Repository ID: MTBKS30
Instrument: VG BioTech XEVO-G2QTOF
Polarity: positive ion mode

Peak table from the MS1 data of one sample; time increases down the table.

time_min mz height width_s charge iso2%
4.90 805.291 4.0e2 9 - -
4.90 522.215 2.5e2 10 - -
4.90 674.256 1.1e2 8 - -
4.92 323.257 5.9e2 8 - -
4.92 689.241 5.1e2 7 - -
4.92 357.261 2.7e2 11 - -
4.92 299.202 2.2e2 15 - -
4.92 127.038 2.1e2 9 - -
4.92 233.154 2.0e2 14 - -
4.92 327.292 1.9e2 12 - -
4.92 107.085 1.3e2 22 - -
4.95 137.097 5.5e2 9 - -
4.95 145.048 3.4e2 5 - -
4.95 247.170 2.1e2 13 - -
4.97 251.135 3.6e2 7 - -
4.97 317.213 1.7e2 14 - -
4.98 211.169 5.8e2 7 - -
4.98 678.265 4.7e2 6 - -
4.98 417.152 3.1e2 14 - -
4.98 130.007 2.0e2 17 - -
4.98 652.323 1.3e2 8 - -
5.00 233.189 3.4e2 13 - -
5.00 355.104 1.8e2 46 - -
5.00 193.162 1.6e2 12 - -
5.00 343.278 1.5e2 13 - -
5.00 161.129 1.4e2 8 - -
5.03 181.121 3.5e2 15 - -
5.03 777.274 3.1e2 6 - -
5.03 147.115 2.6e2 7 - -
5.03 119.084 1.9e2 7 - -
5.03 193.154 1.9e2 14 - -
5.03 123.116 1.8e2 12 - -
5.03 163.112 1.4e2 6 - -
5.03 455.258 1.3e2 7 - -
5.04 307.262 5.3e2 13 - -
5.04 215.177 2.9e2 8 - -
5.04 231.141 1.9e2 6 - -
5.04 199.144 1.3e2 10 - -
5.06 497.165 5.2e2 8 - -
5.06 1169.352 5.1e2 4 - -
5.06 284.127 3.7e2 3 - -
5.06 175.147 3.7e2 8 - -
5.06 307.257 3.0e2 13 - -
5.06 614.281 2.2e2 10 - -
5.06 121.101 2.2e2 18 - -
5.06 159.118 2.1e2 11 - -
5.06 609.354 2.0e2 4 - -
5.06 275.196 1.8e2 10 - -
5.06 551.284 1.8e2 8 - -
5.06 112.017 1.7e2 18 - -
5.08 674.223 3.8e2 5 - -
5.08 224.167 2.7e2 12 - -
5.08 293.205 1.4e2 14 - -
5.12 111.019 2.3e2 12 - -
5.16 644.255 2.1e2 12 - -
5.19 482.195 3.5e2 9 - -
5.20 201.163 5.2e2 10 - -
5.20 690.234 3.6e2 10 - -
5.20 497.222 2.2e2 16 - -
5.20 662.262 2.1e2 23 - -
5.20 503.323 1.5e2 8 - -
5.22 707.222 5.0e2 12 - -
5.22 219.174 4.6e2 11 - -
5.22 417.167 3.0e2 11 - -
5.22 221.190 2.9e2 12 - -
5.22 303.232 2.5e2 15 - -
5.22 163.109 2.3e2 12 - -
5.22 167.071 2.0e2 7 - -
5.22 341.267 2.0e2 11 - -
5.22 549.266 1.9e2 11 - -
5.24 233.192 3.8e2 12 - -
5.24 612.188 2.6e2 10 - -
5.24 203.180 2.4e2 61 - -
5.24 299.198 2.4e2 15 - -
5.24 225.152 2.3e2 29 - -
5.24 481.217 1.2e2 12 - -
5.28 632.171 3.6e2 10 - -
5.28 597.189 3.4e2 9 - -
5.28 530.205 3.1e2 9 - -
5.28 217.155 2.6e2 25 - -
5.28 199.147 2.2e2 15 - -
5.28 285.216 2.0e2 15 - -
5.28 467.212 2.0e2 17 - -
5.28 747.143 1.9e2 8 - -
5.28 259.205 1.5e2 14 - -
5.30 1140.394 3.3e2 9 - -
5.30 818.278 3.1e2 11 - -
5.30 1120.340 2.6e2 9 - -
5.30 369.124 2.2e2 14 - -
5.30 319.231 2.1e2 7 - -
5.30 181.121 2.0e2 8 - -
5.30 161.132 2.0e2 19 - -
5.30 209.145 1.7e2 13 - -
5.33 173.131 2.2e2 22 - -
5.33 557.228 1.9e2 13 - -
5.35 269.227 6.0e2 14 - -
5.35 147.117 3.5e2 22 - -
5.35 137.097 3.4e2 8 - -
5.35 125.060 3.3e2 10 - -
5.35 449.104 2.7e2 20 - -
